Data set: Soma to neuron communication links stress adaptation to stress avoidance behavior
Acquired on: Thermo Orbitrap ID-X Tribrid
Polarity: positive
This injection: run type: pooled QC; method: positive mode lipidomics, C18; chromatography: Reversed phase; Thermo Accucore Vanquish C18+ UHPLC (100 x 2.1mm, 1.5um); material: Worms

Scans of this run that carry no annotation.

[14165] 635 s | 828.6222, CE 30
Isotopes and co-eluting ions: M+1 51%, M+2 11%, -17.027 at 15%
Dominant [50-100%]:
184.073
Minor [5-20%]:
770.571

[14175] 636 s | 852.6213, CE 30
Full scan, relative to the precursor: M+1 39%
Dominant [50-100%]:
184.073
Trace [0-5%]:
120.376

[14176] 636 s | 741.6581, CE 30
Dominant [50-100%]:
184.073
Major [20-50%]:
185.077; 186.078
Minor [5-20%]:
86.096; 600.509

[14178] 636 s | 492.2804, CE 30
Dominant [50-100%]:
63.233; 66.131; 86.544; 89.420

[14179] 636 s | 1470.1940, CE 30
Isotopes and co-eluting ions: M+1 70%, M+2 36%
Dominant [50-100%]:
184.073
Minor [5-20%]:
185.076
Trace [0-5%]:
733.559

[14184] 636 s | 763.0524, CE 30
Dominant [50-100%]:
184.073
Major [20-50%]:
146.982
Minor [5-20%]:
86.096; 579.569; 695.918; 703.564; 754.543

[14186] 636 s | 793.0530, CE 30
Dominant [50-100%]:
146.982; 609.485
Major [20-50%]:
86.096; 587.503; 610.488; 733.477
Minor [5-20%]:
184.073; 588.507; 734.479
Trace [0-5%]:
95.085; 465.238

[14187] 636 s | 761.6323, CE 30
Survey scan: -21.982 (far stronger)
Dominant [50-100%]:
578.566; 702.560
Major [20-50%]:
86.096; 184.073; 577.560
Minor [5-20%]:
146.982; 360.843; 701.553; 761.627

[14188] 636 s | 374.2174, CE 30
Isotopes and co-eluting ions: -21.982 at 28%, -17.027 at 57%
Dominant [50-100%]:
69.738; 77.985; 80.364; 106.130; 339.677

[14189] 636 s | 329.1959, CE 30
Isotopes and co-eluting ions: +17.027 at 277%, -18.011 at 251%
Dominant [50-100%]:
62.740; 175.340; 221.912

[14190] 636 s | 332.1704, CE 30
Dominant [50-100%]:
81.926; 84.906; 178.190; 208.053; 326.306

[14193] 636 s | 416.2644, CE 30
Dominant [50-100%]:
88.944; 155.998; 161.974; 307.353

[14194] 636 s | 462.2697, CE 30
Dominant [50-100%]:
71.455; 73.275; 78.245; 212.824

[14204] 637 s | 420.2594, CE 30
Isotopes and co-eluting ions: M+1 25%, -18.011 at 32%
Dominant [50-100%]:
50.719; 91.214; 148.725; 313.799; 317.835

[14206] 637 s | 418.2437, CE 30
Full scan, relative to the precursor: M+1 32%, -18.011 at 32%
Dominant [50-100%]:
60.230; 60.652; 63.716; 77.301; 118.768; 118.797

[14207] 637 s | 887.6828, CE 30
Dominant [50-100%]:
184.073
Minor [5-20%]:
300.014; 301.015; 490.328; 502.333; 770.568
Trace [0-5%]:
199.958; 218.216; 269.992; 302.011; 627.538

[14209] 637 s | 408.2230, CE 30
Dominant [50-100%]:
60.010; 106.859; 147.828; 157.982

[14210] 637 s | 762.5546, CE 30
Dominant [50-100%]:
184.073
Major [20-50%]:
86.097; 146.982; 578.568; 579.570; 702.563; 703.562

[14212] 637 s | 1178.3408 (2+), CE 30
Dominant [50-100%]:
184.073; 609.490; 733.480; 792.556
Major [20-50%]:
588.506; 793.559; 794.564; 854.708; 939.191
Minor [5-20%]:
167.372; 167.847; 170.787; 281.486

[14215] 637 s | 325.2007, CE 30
Dominant [50-100%]:
61.943; 66.925; 179.894; 237.300; 252.920

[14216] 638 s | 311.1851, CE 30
Dominant [50-100%]:
50.064; 59.051; 61.018; 71.917; 77.101; 95.044; 95.084; 122.027; 134.971; 146.001; 191.219; 199.049; 209.786; 228.758; 233.757; 246.144; 254.154; 287.731

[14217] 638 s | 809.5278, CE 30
Dominant [50-100%]:
184.073
Minor [5-20%]:
185.077
Trace [0-5%]:
86.096

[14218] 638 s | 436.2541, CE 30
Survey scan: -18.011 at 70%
Dominant [50-100%]:
119.842; 173.854; 226.936; 252.733

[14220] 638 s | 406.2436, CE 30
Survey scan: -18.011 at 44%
Dominant [50-100%]:
220.153; 251.928; 290.948; 361.010

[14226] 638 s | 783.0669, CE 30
Dominant [50-100%]:
184.073
Trace [0-5%]:
86.096; 185.077

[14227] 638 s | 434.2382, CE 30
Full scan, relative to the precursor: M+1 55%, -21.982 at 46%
Dominant [50-100%]:
67.372; 72.553; 123.778; 138.056; 154.984; 207.312; 333.872

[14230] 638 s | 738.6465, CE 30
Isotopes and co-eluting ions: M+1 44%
Dominant [50-100%]:
184.073

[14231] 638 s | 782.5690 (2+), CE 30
Dominant [50-100%]:
184.073
Minor [5-20%]:
782.567

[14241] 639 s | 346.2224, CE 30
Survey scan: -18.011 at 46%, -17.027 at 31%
Dominant [50-100%]:
149.935; 191.245; 191.286; 253.633; 266.583

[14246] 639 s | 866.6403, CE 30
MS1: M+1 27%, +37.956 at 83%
Dominant [50-100%]:
184.073
Minor [5-20%]:
116.311; 151.486; 176.526; 180.275; 241.246; 241.487

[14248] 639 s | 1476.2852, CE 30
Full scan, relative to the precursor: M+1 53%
Dominant [50-100%]:
184.073
Trace [0-5%]:
184.052; 738.636

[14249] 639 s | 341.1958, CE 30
Dominant [50-100%]:
51.024; 59.144; 61.127; 84.818; 123.272; 260.512; 300.206

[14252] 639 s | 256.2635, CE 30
Dominant [50-100%]:
256.263
Minor [5-20%]:
96.907; 103.105; 119.013; 173.085; 234.966

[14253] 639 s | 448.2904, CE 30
Dominant [50-100%]:
50.237; 53.283; 57.611; 68.124; 68.165; 68.893; 88.112; 102.425; 316.629

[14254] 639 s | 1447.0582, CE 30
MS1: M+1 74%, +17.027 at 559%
Dominant [50-100%]:
184.073
Minor [5-20%]:
201.889; 553.978; 683.566; 732.564; 744.355; 862.474; 1427.571

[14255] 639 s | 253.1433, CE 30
Dominant [50-100%]:
56.768; 59.160; 61.627; 64.026; 78.093; 80.471; 112.188; 127.479

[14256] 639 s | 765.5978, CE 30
Dominant [50-100%]:
184.073; 624.510
Major [20-50%]:
339.291
Minor [5-20%]:
119.086; 122.956; 142.999; 152.075; 264.273; 577.552

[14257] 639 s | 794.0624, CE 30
Dominant [50-100%]:
184.073
Trace [0-5%]:
86.096; 146.982

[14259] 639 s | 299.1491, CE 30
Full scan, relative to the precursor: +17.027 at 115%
Dominant [50-100%]:
247.951

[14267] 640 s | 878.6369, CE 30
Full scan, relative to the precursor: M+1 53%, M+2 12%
Dominant [50-100%]:
184.073
Trace [0-5%]:
820.579

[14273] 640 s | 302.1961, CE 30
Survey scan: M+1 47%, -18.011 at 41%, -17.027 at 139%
Dominant [50-100%]:
52.219; 55.718; 61.919; 86.772; 130.356; 135.201; 142.558; 158.507; 201.369; 298.527

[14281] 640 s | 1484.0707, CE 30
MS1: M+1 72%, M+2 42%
Dominant [50-100%]:
184.073
Minor [5-20%]:
770.570

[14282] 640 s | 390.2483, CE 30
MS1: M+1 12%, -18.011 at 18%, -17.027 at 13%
Dominant [50-100%]:
149.023
Minor [5-20%]:
55.464; 68.017; 73.362; 167.034; 168.523; 203.511

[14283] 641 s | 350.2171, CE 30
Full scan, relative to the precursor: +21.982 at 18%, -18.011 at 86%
Dominant [50-100%]:
103.117; 106.126; 238.715

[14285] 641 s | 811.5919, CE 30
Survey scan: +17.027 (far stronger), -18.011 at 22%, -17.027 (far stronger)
Dominant [50-100%]:
184.073
Major [20-50%]:
185.076
Minor [5-20%]:
186.079
Trace [0-5%]:
660.236; 676.555

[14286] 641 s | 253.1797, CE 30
Dominant [50-100%]:
50.119; 59.500; 71.864; 83.254; 115.076; 166.949; 251.107

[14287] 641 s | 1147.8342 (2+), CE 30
Dominant [50-100%]:
184.074
Major [20-50%]:
183.193; 968.155

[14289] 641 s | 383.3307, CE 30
Dominant [50-100%]:
383.330
Major [20-50%]:
202.215; 216.920; 358.818

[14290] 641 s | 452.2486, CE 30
Dominant [50-100%]:
89.060; 133.086; 206.772; 282.207

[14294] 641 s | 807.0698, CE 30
Dominant [50-100%]:
184.073
Trace [0-5%]:
86.096; 146.982; 184.052; 185.077

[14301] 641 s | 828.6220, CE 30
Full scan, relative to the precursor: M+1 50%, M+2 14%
Dominant [50-100%]:
184.073
Minor [5-20%]:
770.566

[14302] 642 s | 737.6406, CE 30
Dominant [50-100%]:
184.073

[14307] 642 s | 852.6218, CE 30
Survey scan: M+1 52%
Dominant [50-100%]:
184.073
Major [20-50%]:
625.521
Minor [5-20%]:
170.057; 770.304

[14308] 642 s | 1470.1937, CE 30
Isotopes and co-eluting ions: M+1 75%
Dominant [50-100%]:
184.073
Trace [0-5%]:
732.558

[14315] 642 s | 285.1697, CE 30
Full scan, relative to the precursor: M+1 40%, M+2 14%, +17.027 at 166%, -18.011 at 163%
Dominant [50-100%]:
51.043; 54.307; 100.277; 142.473; 228.296; 231.768

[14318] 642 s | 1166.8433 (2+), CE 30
Dominant [50-100%]:
184.075; 278.370; 863.962; 1158.402; 1735.450; 2169.497

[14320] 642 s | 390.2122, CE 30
Dominant [50-100%]:
149.023
Minor [5-20%]:
71.401; 86.198; 167.034; 198.386

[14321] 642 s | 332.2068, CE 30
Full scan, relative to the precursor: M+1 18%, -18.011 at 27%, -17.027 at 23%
Dominant [50-100%]:
57.681; 59.601; 64.191; 83.823; 139.660; 322.533

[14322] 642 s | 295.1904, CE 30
Dominant [50-100%]:
71.107; 76.168; 87.426; 90.345; 104.871; 107.149; 179.037

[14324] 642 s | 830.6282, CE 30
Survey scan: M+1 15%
Dominant [50-100%]:
146.982; 184.074; 648.506
Major [20-50%]:
262.383
Minor [5-20%]:
97.207; 131.565
